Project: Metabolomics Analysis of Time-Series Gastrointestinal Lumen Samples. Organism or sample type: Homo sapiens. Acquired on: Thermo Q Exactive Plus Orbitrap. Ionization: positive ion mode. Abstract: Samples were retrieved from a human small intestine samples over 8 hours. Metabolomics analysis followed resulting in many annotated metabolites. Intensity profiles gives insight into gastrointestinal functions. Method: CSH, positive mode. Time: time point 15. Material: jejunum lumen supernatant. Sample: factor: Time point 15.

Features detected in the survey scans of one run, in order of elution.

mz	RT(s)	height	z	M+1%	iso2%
241.106	27	1.3e5	-	-	-
240.145	27	1.2e5	-	-	-
135.102	27	7.9e5	-	-	-
193.144	27	7.7e5	-	-	-
579.353	27	7.3e5	1	36	-
539.325	27	7.0e5	1	33	-
210.111	27	6.4e5	-	-	-
239.119	27	6.2e5	-	-	-
565.374	27	6.2e5	1	43	-
581.369	27	5.7e5	1	38	-
577.338	27	5.2e5	1	35	-
215.140	27	4.9e5	-	-	-
561.340	27	4.8e5	1	48	-
188.129	27	4.7e5	-	-	-
207.060	27	4.5e5	-	-	-
238.143	27	4.3e5	-	-	-
183.102	27	4.2e5	-	-	-
340.261	27	4.1e5	-	-	-
595.349	27	4.0e5	-	-	-
329.176	27	3.6e5	-	-	-
390.250	27	3.6e5	-	-	-
352.234	27	3.5e5	-	-	-
351.135	27	3.5e5	-	-	-
197.129	27	3.3e5	-	-	-
158.118	27	3.2e5	-	-	-
279.171	27	3.2e5	-	-	-
217.192	27	3.0e5	-	-	-
246.171	27	3.0e5	-	-	-
491.230	27	2.8e5	-	-	-
593.333	27	2.6e5	-	-	-
245.187	27	2.6e5	-	-	-
367.130	27	2.5e5	-	-	-
211.145	27	2.5e5	-	-	-
575.322	27	2.4e5	-	-	-
597.363	27	2.4e5	-	-	-
238.202	27	2.3e5	-	-	-
154.123	27	2.2e5	-	-	-
202.145	27	2.1e5	-	-	-
494.297	27	2.0e5	-	-	-
240.123	27	2.0e5	-	-	-
269.149	27	2.0e5	-	-	-
271.117	27	1.9e5	-	-	-
343.186	27	1.9e5	-	-	-
155.107	27	1.7e5	-	-	-
288.124	27	1.7e5	-	-	-
286.203	27	1.5e5	-	-	-
432.224	27	1.5e5	-	-	-
273.133	27	1.4e5	-	-	-
203.140	27	1.4e5	-	-	-
218.140	27	1.3e5	-	-	-
320.245	27	1.3e5	-	-	-
228.161	27	1.3e5	-	-	-
287.148	27	1.2e5	-	-	-
144.081	27	1.2e5	-	-	-
208.044	27	1.2e5	-	-	-
308.187	28	6.6e5	1	25	-
170.118	28	5.6e5	-	-	-
292.213	28	3.9e5	-	-	-
233.187	28	3.3e5	-	-	-
226.054	28	3.1e5	-	-	-
188.165	28	2.4e5	-	-	-
217.155	28	2.3e5	-	-	-
170.155	28	2.3e5	-	-	-
169.087	28	2.3e5	-	-	-
261.218	28	2.2e5	-	-	-
290.197	28	2.2e5	-	-	-
280.176	28	2.0e5	-	-	-
142.123	28	1.8e5	-	-	-
288.182	28	1.8e5	-	-	-
145.077	28	1.7e5	-	-	-
306.229	28	1.7e5	-	-	-
331.187	28	1.7e5	-	-	-
260.151	28	1.7e5	-	-	-
272.151	28	1.5e5	-	-	-
152.144	28	1.5e5	-	-	-
133.102	28	1.4e5	-	-	-
300.182	28	1.4e5	-	-	-
278.161	28	1.4e5	-	-	-
232.155	28	1.3e5	-	-	-
141.092	28	1.3e5	-	-	-
332.208	28	1.2e5	-	-	-
452.289	28	1.2e5	-	-	-
198.150	28	7.1e5	-	-	-
216.160	28	6.1e5	-	-	-
310.203	28	4.8e5	1	23	-
186.150	28	3.8e5	-	-	-
167.107	28	2.8e5	-	-	-
238.100	28	2.7e5	-	-	-
264.182	28	2.4e5	-	-	-
290.161	28	2.4e5	-	-	-
123.117	28	2.2e5	-	-	-
274.166	28	2.2e5	-	-	-
270.219	28	1.9e5	-	-	-
262.166	28	1.7e5	-	-	-
330.229	28	1.6e5	-	-	-
207.139	28	1.6e5	-	-	-
294.192	28	1.6e5	-	-	-
600.413	28	1.5e5	-	-	-
151.112	28	1.4e5	-	-	-
149.097	28	1.4e5	-	-	-
